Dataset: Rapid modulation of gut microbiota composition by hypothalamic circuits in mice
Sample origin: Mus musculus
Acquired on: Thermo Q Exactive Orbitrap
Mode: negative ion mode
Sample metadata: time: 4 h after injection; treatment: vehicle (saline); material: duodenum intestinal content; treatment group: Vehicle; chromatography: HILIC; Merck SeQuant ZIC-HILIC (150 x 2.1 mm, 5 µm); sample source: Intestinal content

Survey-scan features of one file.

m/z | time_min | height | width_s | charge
144.0314 | 15.09 | 2.2e5 | 13 | -
377.9934 | 15.09 | 1.7e5 | 13 | -
124.9853 | 15.09 | 1.1e5 | 23 | -
182.9824 | 15.09 | 1.1e5 | 26 | -
246.9879 | 15.09 | 8.6e4 | 48 | -
159.9663 | 15.09 | 8.0e4 | 26 | -
88.9886 | 15.09 | 7.7e4 | 58 | -
112.9386 | 15.09 | 6.8e4 | 16 | -
348.0140 | 15.09 | 6.7e4 | 23 | -
196.8857 | 15.09 | 6.6e4 | 13 | -
399.9752 | 15.09 | 6.4e4 | 13 | -
217.1198 | 15.09 | 3.8e4 | 19 | -
304.2363 | 15.09 | 3.7e4 | 45 | -
185.0574 | 15.09 | 3.6e4 | 26 | -
164.9485 | 15.15 | 3.2e5 | 23 | -
187.9426 | 15.15 | 1.4e5 | 64 | -
159.0786 | 15.15 | 1.4e5 | 16 | -
292.1664 | 15.15 | 1.3e5 | 13 | -
232.9319 | 15.15 | 1.1e5 | 58 | 1
154.9199 | 15.15 | 6.8e4 | 29 | -
186.9303 | 15.15 | 6.4e4 | 35 | -
172.0989 | 15.15 | 5.7e4 | 55 | -
233.9304 | 15.15 | 5.4e4 | 58 | -
238.8915 | 15.15 | 5.3e4 | 13 | -
191.0206 | 15.15 | 4.9e4 | 35 | -
180.9225 | 15.15 | 3.9e4 | 29 | -
216.9196 | 15.15 | 3.6e4 | 29 | -
186.9345 | 15.15 | 3.6e4 | 35 | -
249.9422 | 15.15 | 3.6e4 | 35 | -
90.9808 | 15.20 | 4.1e5 | 48 | -
181.9386 | 15.20 | 2.3e5 | 42 | -
134.8664 | 15.20 | 2.2e5 | 80 | -
229.9375 | 15.20 | 7.5e4 | 45 | -
63.9926 | 15.20 | 6.9e4 | 52 | -
267.9526 | 15.20 | 4.2e4 | 52 | -
190.0190 | 15.20 | 3.0e4 | 39 | -
73.9707 | 15.20 | 2.7e4 | 39 | -
248.9219 | 15.26 | 3.0e5 | 35 | -
175.0258 | 15.26 | 1.9e5 | 61 | -
286.1883 | 15.26 | 1.2e5 | 19 | -
96.0100 | 15.26 | 5.8e4 | 116 | -
188.9826 | 15.26 | 2.7e4 | 42 | -
132.8691 | 15.31 | 3.9e5 | 77 | -
94.9726 | 15.31 | 4.2e4 | 19 | -
188.9338 | 15.31 | 3.8e4 | 55 | -
380.1211 | 15.36 | 1.0e5 | 13 | -
135.9722 | 15.36 | 4.8e4 | 171 | -
236.0053 | 15.36 | 3.7e4 | 67 | -
78.9593 | 15.36 | 3.1e4 | 35 | -
167.0473 | 15.36 | 2.7e4 | 29 | -
91.0275 | 15.42 | 3.6e5 | 19 | -
182.9977 | 15.42 | 1.1e5 | 80 | -
116.9300 | 15.42 | 8.4e4 | 39 | -
514.2835 | 15.42 | 5.0e4 | 61 | -
180.9007 | 15.47 | 5.4e4 | 42 | -
258.1821 | 15.52 | 3.3e5 | 16 | -
169.0516 | 15.52 | 1.2e5 | 87 | -
345.2151 | 15.52 | 9.0e4 | 10 | -
359.2304 | 15.52 | 7.5e4 | 19 | -
137.0256 | 15.52 | 7.1e4 | 116 | -
354.1783 | 15.52 | 6.4e4 | 23 | -
170.8719 | 15.52 | 6.2e4 | 32 | -
107.9951 | 15.52 | 5.4e4 | 45 | -
248.9605 | 15.52 | 4.7e4 | 51 | -
142.9829 | 15.52 | 4.6e4 | 39 | -
116.9085 | 15.52 | 3.9e4 | 90 | -
124.0164 | 15.52 | 3.7e4 | 26 | -
91.0288 | 15.58 | 2.4e5 | 13 | -
91.0183 | 15.58 | 6.8e4 | 19 | -
88.0046 | 15.58 | 4.2e4 | 87 | -
135.0520 | 15.58 | 4.1e4 | 180 | -
120.0138 | 15.58 | 3.5e4 | 61 | -
151.0412 | 15.58 | 3.5e4 | 48 | -
162.9835 | 15.58 | 3.2e4 | 64 | -
129.9770 | 15.63 | 4.1e5 | 55 | -
144.0314 | 15.63 | 3.3e5 | 13 | -
90.9837 | 15.63 | 1.2e5 | 19 | -
136.8644 | 15.63 | 1.2e5 | 74 | -
229.0047 | 15.63 | 9.7e4 | 42 | -
161.8768 | 15.63 | 6.2e4 | 48 | -
118.0241 | 15.63 | 3.9e4 | 142 | -
143.0363 | 15.63 | 3.8e4 | 19 | -
226.9968 | 15.63 | 3.5e4 | 35 | -
69.0095 | 15.63 | 3.4e4 | 68 | -
225.0001 | 15.63 | 3.4e4 | 32 | -
158.0469 | 15.63 | 3.4e4 | 61 | -
163.0412 | 15.63 | 2.6e4 | 42 | -
214.8806 | 15.68 | 2.5e5 | 48 | -
157.0129 | 15.68 | 2.1e5 | 42 | -
157.9773 | 15.68 | 1.5e5 | 71 | -
159.8797 | 15.68 | 9.1e4 | 32 | -
216.8774 | 15.68 | 8.7e4 | 29 | -
164.9581 | 15.68 | 8.6e4 | 64 | -
130.9586 | 15.68 | 7.7e4 | 74 | -
148.9713 | 15.68 | 5.3e4 | 48 | -
241.8992 | 15.68 | 4.7e4 | 42 | -
118.0061 | 15.68 | 4.0e4 | 32 | -
240.9110 | 15.68 | 3.9e4 | 39 | -
210.9322 | 15.68 | 3.5e4 | 45 | -
187.8618 | 15.74 | 8.4e5 | 51 | -
162.8402 | 15.74 | 7.6e5 | 51 | -
158.9797 | 15.74 | 5.9e5 | 48 | 1
189.8589 | 15.74 | 5.2e5 | 48 | -
174.0029 | 15.74 | 1.2e5 | 39 | -
226.9665 | 15.74 | 8.3e4 | 39 | -
381.1894 | 15.74 | 8.2e4 | 16 | -
185.8666 | 15.74 | 6.8e4 | 42 | -
104.9551 | 15.74 | 4.4e4 | 39 | -
147.9642 | 15.74 | 3.6e4 | 35 | -
253.1306 | 15.79 | 5.5e5 | 13 | -
316.1263 | 15.79 | 1.3e5 | 13 | -
66.0098 | 15.79 | 1.0e5 | 116 | -
207.9192 | 15.79 | 4.6e4 | 45 | -
311.2229 | 15.79 | 2.8e4 | 55 | -
165.0429 | 15.85 | 2.4e5 | 71 | -
254.0154 | 15.85 | 8.6e4 | 58 | -
304.2364 | 15.85 | 4.5e4 | 132 | -
165.0569 | 15.85 | 4.1e4 | 16 | -
666.1633 | 15.85 | 3.3e4 | 77 | -
129.0330 | 15.85 | 2.9e4 | 32 | -
160.8431 | 15.90 | 8.4e5 | 51 | -
164.8371 | 15.90 | 2.4e5 | 48 | -
191.8561 | 15.90 | 9.9e4 | 48 | -
175.9697 | 15.90 | 7.5e4 | 39 | -
130.9849 | 15.90 | 4.4e4 | 52 | -
197.8906 | 15.90 | 4.0e4 | 26 | -
62.9854 | 15.90 | 4.0e4 | 77 | -
145.9510 | 15.90 | 3.6e4 | 39 | -
166.8344 | 15.90 | 3.2e4 | 19 | -
224.0418 | 15.90 | 2.6e4 | 29 | -
119.9483 | 15.95 | 2.5e5 | 48 | -
235.9539 | 15.95 | 2.2e5 | 45 | -
90.9979 | 15.95 | 1.8e5 | 13 | -
539.2820 | 15.95 | 9.2e4 | 13 | -
229.0059 | 15.95 | 8.6e4 | 51 | -
148.9508 | 15.95 | 3.9e4 | 39 | -
141.8691 | 15.95 | 3.5e4 | 23 | -
258.1821 | 16.01 | 3.2e5 | 13 | -
182.9979 | 16.01 | 1.1e5 | 26 | -
91.0277 | 16.06 | 4.3e5 | 16 | -
68.9958 | 16.06 | 3.7e5 | 68 | -
257.0715 | 16.06 | 2.6e5 | 13 | -
182.9829 | 16.06 | 1.5e5 | 22 | -
82.9466 | 16.06 | 4.6e4 | 42 | -
113.0499 | 16.06 | 3.8e4 | 39 | -
137.0467 | 16.06 | 3.3e4 | 13 | -
222.0500 | 16.11 | 4.4e5 | 19 | 1
155.0604 | 16.11 | 2.2e5 | 13 | -
154.0570 | 16.11 | 1.3e5 | 22 | -
231.0612 | 16.11 | 1.2e5 | 16 | -
253.9871 | 16.11 | 8.1e4 | 16 | -
274.0114 | 16.11 | 6.1e4 | 13 | -
182.9231 | 16.11 | 2.9e4 | 100 | -
226.0697 | 16.17 | 8.2e5 | 13 | -
318.1431 | 16.17 | 5.6e5 | 13 | -
239.0402 | 16.17 | 4.7e5 | 19 | -
331.1138 | 16.17 | 4.2e5 | 13 | -
190.0397 | 16.17 | 2.4e5 | 13 | -
340.1253 | 16.17 | 2.3e5 | 13 | -
162.0712 | 16.17 | 2.1e5 | 13 | -
212.0215 | 16.17 | 1.4e5 | 16 | -
248.0510 | 16.17 | 1.1e5 | 16 | -
137.0368 | 16.17 | 9.6e4 | 19 | -
252.0393 | 16.17 | 8.5e4 | 13 | -
294.9903 | 16.17 | 8.1e4 | 16 | -
192.0359 | 16.17 | 7.7e4 | 22 | -
290.0370 | 16.17 | 7.1e4 | 22 | -
199.0509 | 16.17 | 6.5e4 | 16 | -
173.0576 | 16.17 | 6.3e4 | 129 | -
310.9320 | 16.17 | 5.4e4 | 71 | -
401.2917 | 16.17 | 5.0e4 | 84 | -
220.9629 | 16.17 | 4.8e4 | 68 | -
102.0206 | 16.22 | 3.1e5 | 19 | -
136.0358 | 16.22 | 1.2e5 | 142 | -
185.0939 | 16.22 | 6.2e4 | 64 | -
274.0216 | 16.22 | 6.2e4 | 16 | -
139.0526 | 16.22 | 4.1e4 | 52 | -
215.1402 | 16.22 | 4.1e4 | 29 | -
73.0296 | 16.22 | 3.8e4 | 55 | -
190.0552 | 16.22 | 2.4e4 | 29 | -
90.9812 | 16.27 | 4.4e5 | 42 | -
142.0521 | 16.27 | 2.1e5 | 19 | -
129.0329 | 16.27 | 4.1e4 | 32 | -
227.1407 | 16.27 | 4.0e4 | 45 | -
181.0726 | 16.27 | 2.3e4 | 32 | -
182.9973 | 16.33 | 1.2e5 | 113 | -
181.9482 | 16.33 | 4.8e4 | 74 | -
162.8403 | 16.38 | 3.2e5 | 13 | -
248.9221 | 16.38 | 1.5e5 | 16 | -
127.0526 | 16.38 | 3.3e4 | 19 | -
94.9726 | 16.44 | 4.5e4 | 48 | -
276.1388 | 16.44 | 4.4e4 | 13 | -
139.0049 | 16.44 | 3.4e4 | 93 | -
533.1047 | 16.49 | 3.1e5 | 16 | 1
219.1104 | 16.49 | 2.8e5 | 16 | -
183.1135 | 16.49 | 2.1e5 | 13 | -
345.2147 | 16.49 | 1.1e5 | 13 | -
209.0819 | 16.49 | 8.5e4 | 16 | -
309.0794 | 16.49 | 5.8e4 | 13 | -
82.9467 | 16.49 | 3.9e4 | 84 | -
241.0921 | 16.54 | 3.4e5 | 16 | -
236.1004 | 16.54 | 2.3e5 | 16 | -
131.0838 | 16.54 | 2.3e5 | 13 | -
255.2330 | 16.54 | 2.9e4 | 45 | -
229.0049 | 16.60 | 9.6e4 | 68 | -
453.2861 | 16.60 | 6.3e4 | 129 | -
299.0962 | 16.60 | 5.5e4 | 19 | -
373.2210 | 16.60 | 5.2e4 | 13 | -
84.0097 | 16.60 | 4.2e4 | 93 | -
386.2416 | 16.60 | 3.9e4 | 32 | -
114.0209 | 16.60 | 3.7e4 | 23 | -
62.9854 | 16.60 | 2.6e4 | 26 | -
68.9958 | 16.65 | 3.6e5 | 45 | -
203.9373 | 16.65 | 7.9e4 | 103 | -
168.0790 | 16.65 | 6.4e4 | 16 | -
272.1728 | 16.65 | 5.8e4 | 13 | -
84.9912 | 16.65 | 4.2e4 | 61 | -
90.9115 | 16.65 | 3.6e4 | 29 | -
162.0783 | 16.65 | 2.8e4 | 19 | -
164.8372 | 16.70 | 5.5e5 | 13 | -
209.0674 | 16.70 | 3.8e5 | 26 | -
255.1100 | 16.70 | 3.6e5 | 13 | -
248.9220 | 16.70 | 2.0e5 | 19 | -
191.8561 | 16.70 | 1.5e5 | 16 | -
193.0362 | 16.70 | 1.4e5 | 39 | -
159.8798 | 16.70 | 1.4e5 | 13 | -
88.0412 | 16.70 | 1.2e5 | 16 | -
91.0149 | 16.70 | 9.3e4 | 16 | -
119.0555 | 16.70 | 5.8e4 | 52 | -
88.0045 | 16.70 | 4.4e4 | 64 | -
140.0132 | 16.70 | 4.4e4 | 26 | -
144.9930 | 16.70 | 4.2e4 | 129 | -
325.2387 | 16.70 | 4.0e4 | 132 | -
467.3017 | 16.70 | 4.0e4 | 48 | -
221.9034 | 16.70 | 4.0e4 | 26 | -
134.0010 | 16.70 | 3.6e4 | 32 | -
214.8807 | 16.76 | 3.3e5 | 16 | -
148.0450 | 16.76 | 2.8e5 | 29 | -
288.0948 | 16.76 | 1.3e5 | 16 | -
216.8776 | 16.76 | 1.2e5 | 13 | -
568.3105 | 16.76 | 1.1e5 | 16 | -
400.2790 | 16.76 | 6.2e4 | 51 | -
69.0095 | 16.76 | 3.2e4 | 36 | -
283.2644 | 16.81 | 2.9e4 | 26 | -
91.0153 | 16.87 | 1.2e5 | 22 | -
235.9539 | 16.92 | 4.7e5 | 84 | -
208.9353 | 16.92 | 1.2e5 | 97 | -
172.9588 | 16.92 | 7.9e4 | 219 | -
185.0132 | 16.92 | 6.7e4 | 22 | -
236.9537 | 16.92 | 6.2e4 | 39 | -
346.0564 | 16.92 | 3.6e4 | 58 | -
145.0995 | 16.97 | 2.5e5 | 16 | -
121.0308 | 16.97 | 1.9e5 | 780 | -
274.1772 | 16.97 | 5.8e4 | 19 | -
68.9944 | 16.97 | 5.0e4 | 52 | -
103.0048 | 16.97 | 4.9e4 | 35 | -
226.0652 | 16.97 | 4.5e4 | 39 | -
224.0416 | 16.97 | 3.5e4 | 67 | -
73.0297 | 16.97 | 3.1e4 | 35 | -
244.1667 | 17.03 | 1.1e5 | 13 | -
210.9323 | 17.03 | 4.2e4 | 96 | -
75.0090 | 17.08 | 4.6e5 | 334 | -
96.0100 | 17.08 | 5.2e4 | 71 | -
185.0575 | 17.08 | 4.1e4 | 87 | -
225.1000 | 17.13 | 2.7e5 | 13 | -
102.0206 | 17.13 | 2.6e5 | 16 | -
182.9978 | 17.13 | 1.2e5 | 116 | -
181.0378 | 17.13 | 1.1e5 | 32 | -
107.9951 | 17.13 | 6.4e4 | 116 | -
132.0679 | 17.13 | 6.0e4 | 142 | -
153.0317 | 17.13 | 3.4e4 | 51 | -
255.1099 | 17.19 | 5.1e5 | 16 | -
90.9811 | 17.19 | 4.6e5 | 55 | -
134.0507 | 17.19 | 3.6e4 | 35 | -
327.0950 | 17.19 | 3.2e4 | 48 | -
245.0545 | 17.24 | 4.6e4 | 96 | -
172.0990 | 17.24 | 4.3e4 | 116 | -
514.2832 | 17.24 | 2.8e4 | 29 | -
182.9809 | 17.29 | 8.8e4 | 29 | -
192.0675 | 17.29 | 5.3e4 | 48 | -
139.0050 | 17.29 | 4.3e4 | 42 | -
169.0630 | 17.29 | 4.1e4 | 55 | -
229.1560 | 17.29 | 3.5e4 | 61 | -
130.0886 | 17.35 | 3.4e5 | 13 | -
289.0677 | 17.35 | 6.3e4 | 122 | -
108.0136 | 17.35 | 4.6e4 | 77 | -
112.0417 | 17.35 | 4.1e4 | 55 | -
141.0319 | 17.35 | 3.8e4 | 35 | -
152.9972 | 17.35 | 3.4e4 | 58 | -
283.2642 | 17.35 | 2.7e4 | 35 | -
229.0061 | 17.40 | 7.1e4 | 39 | -
144.9930 | 17.40 | 4.8e4 | 55 | -
92.9287 | 17.40 | 4.5e4 | 26 | -
168.0442 | 17.40 | 4.2e4 | 22 | -
154.9294 | 17.40 | 3.9e4 | 39 | -
114.9911 | 17.40 | 3.9e4 | 22 | -
110.9866 | 17.40 | 3.7e4 | 19 | -
116.9085 | 17.40 | 3.7e4 | 19 | -
84.9913 | 17.40 | 3.6e4 | 58 | -
155.8753 | 17.40 | 2.8e4 | 22 | -
175.9697 | 17.40 | 2.7e4 | 58 | -
182.9232 | 17.40 | 1.9e4 | 29 | -
91.0282 | 17.45 | 4.1e5 | 35 | -
217.9924 | 17.45 | 4.9e4 | 186 | -
146.9733 | 17.45 | 4.8e4 | 45 | -
69.0095 | 17.45 | 4.7e4 | 132 | -
188.9339 | 17.45 | 4.2e4 | 142 | -
242.9438 | 17.45 | 3.2e4 | 90 | -
140.0132 | 17.45 | 3.1e4 | 42 | -
91.0270 | 17.56 | 3.9e5 | 39 | -
235.9266 | 17.56 | 4.5e4 | 58 | -
142.9830 | 17.56 | 4.3e4 | 22 | -
282.1205 | 17.61 | 1.4e5 | 13 | -
162.9835 | 17.61 | 4.0e4 | 154 | -
88.0046 | 17.61 | 4.0e4 | 58 | -
268.1049 | 17.67 | 2.1e5 | 19 | -
211.0843 | 17.67 | 1.0e5 | 26 | -
331.1012 | 17.67 | 4.6e4 | 16 | -
90.9811 | 17.72 | 4.1e5 | 16 | -
129.0322 | 17.72 | 3.6e4 | 48 | -
241.0945 | 17.78 | 1.8e5 | 23 | -
91.9908 | 17.78 | 8.0e4 | 90 | -
115.0162 | 17.78 | 3.4e4 | 35 | -
90.9818 | 17.83 | 4.6e5 | 23 | -
176.9178 | 17.83 | 5.8e4 | 13 | -
126.8822 | 17.83 | 4.0e4 | 39 | -
191.9472 | 17.83 | 4.0e4 | 16 | -
209.9497 | 17.83 | 3.4e4 | 42 | -
243.0097 | 17.83 | 3.1e4 | 58 | -
255.0097 | 17.88 | 3.6e4 | 29 | -
91.0278 | 17.94 | 3.6e5 | 29 | -
204.9250 | 17.94 | 3.6e4 | 32 | -
132.9556 | 17.94 | 3.3e4 | 45 | -
119.0362 | 17.99 | 5.6e4 | 61 | -
122.8955 | 17.99 | 5.6e4 | 39 | -
136.0295 | 17.99 | 3.7e4 | 32 | -
138.0322 | 17.99 | 2.8e4 | 29 | -
207.0517 | 18.04 | 4.9e5 | 29 | -
68.9958 | 18.04 | 3.4e5 | 48 | -
209.0674 | 18.04 | 3.2e5 | 32 | -
148.0450 | 18.04 | 2.3e5 | 64 | -
161.0467 | 18.04 | 2.3e5 | 26 | -
116.0730 | 18.04 | 1.3e5 | 26 | -
179.0573 | 18.04 | 9.8e4 | 19 | -
226.0655 | 18.04 | 8.2e4 | 23 | -
248.0779 | 18.04 | 5.9e4 | 45 | -
135.0519 | 18.04 | 4.5e4 | 55 | -
82.9466 | 18.04 | 4.3e4 | 16 | -
221.9034 | 18.04 | 4.3e4 | 48 | -
177.0415 | 18.04 | 4.0e4 | 71 | -
143.0363 | 18.04 | 3.6e4 | 39 | -
192.0347 | 18.04 | 2.7e4 | 16 | -
274.1518 | 18.10 | 2.0e5 | 13 | -
183.0002 | 18.10 | 3.1e4 | 26 | -
91.0221 | 18.15 | 7.4e4 | 87 | -
228.9992 | 18.21 | 2.1e5 | 119 | -
197.8086 | 18.21 | 9.0e4 | 22 | -
195.8116 | 18.21 | 5.9e4 | 22 | -
295.2278 | 18.21 | 4.4e4 | 61 | -
141.0317 | 18.21 | 3.0e4 | 29 | -
216.1358 | 18.26 | 2.3e5 | 10 | -
115.0414 | 18.31 | 7.3e4 | 109 | -
229.0060 | 18.31 | 6.8e4 | 39 | -
63.9926 | 18.37 | 7.4e4 | 260 | -
82.9465 | 18.37 | 5.3e4 | 22 | -
164.9486 | 18.37 | 3.7e4 | 71 | -
115.0162 | 18.37 | 3.5e4 | 45 | -
146.9732 | 18.42 | 5.8e4 | 102 | -
144.0466 | 18.42 | 4.2e4 | 84 | -
246.1461 | 18.47 | 4.6e5 | 16 | -
190.0189 | 18.47 | 4.3e4 | 42 | -
185.0133 | 18.47 | 3.3e4 | 61 | -
229.9377 | 18.47 | 3.1e4 | 42 | -
202.1205 | 18.53 | 9.5e4 | 13 | -
467.3018 | 18.53 | 3.8e4 | 32 | -
155.8754 | 18.53 | 3.3e4 | 38 | -
90.9821 | 18.58 | 2.4e5 | 35 | -
260.1363 | 18.58 | 2.3e5 | 16 | -
240.9111 | 18.58 | 5.7e4 | 42 | -
343.8940 | 18.58 | 2.6e4 | 29 | -
126.0210 | 18.63 | 5.3e4 | 270 | -
82.9467 | 18.63 | 3.9e4 | 19 | -
238.9321 | 18.63 | 3.8e4 | 29 | -
142.9829 | 18.69 | 4.2e4 | 29 | -
112.0418 | 18.69 | 3.6e4 | 19 | -
264.9343 | 18.69 | 2.9e4 | 29 | -
236.0053 | 18.79 | 4.0e4 | 35 | -
82.9724 | 18.85 | 4.8e5 | 170 | -
195.8116 | 18.85 | 1.1e5 | 22 | -
200.0939 | 18.85 | 2.9e4 | 19 | -
91.0275 | 18.90 | 4.6e5 | 51 | -
68.9958 | 18.90 | 3.3e5 | 74 | -
90.9929 | 18.90 | 1.6e5 | 32 | -
296.9816 | 18.90 | 5.7e4 | 118 | -
146.9246 | 18.90 | 4.7e4 | 144 | -
114.9911 | 18.90 | 4.3e4 | 48 | -
176.0395 | 18.90 | 2.9e4 | 70 | -
232.1305 | 18.95 | 2.4e5 | 16 | -
92.0107 | 18.95 | 1.1e5 | 45 | -
181.9481 | 18.95 | 7.0e4 | 102 | -
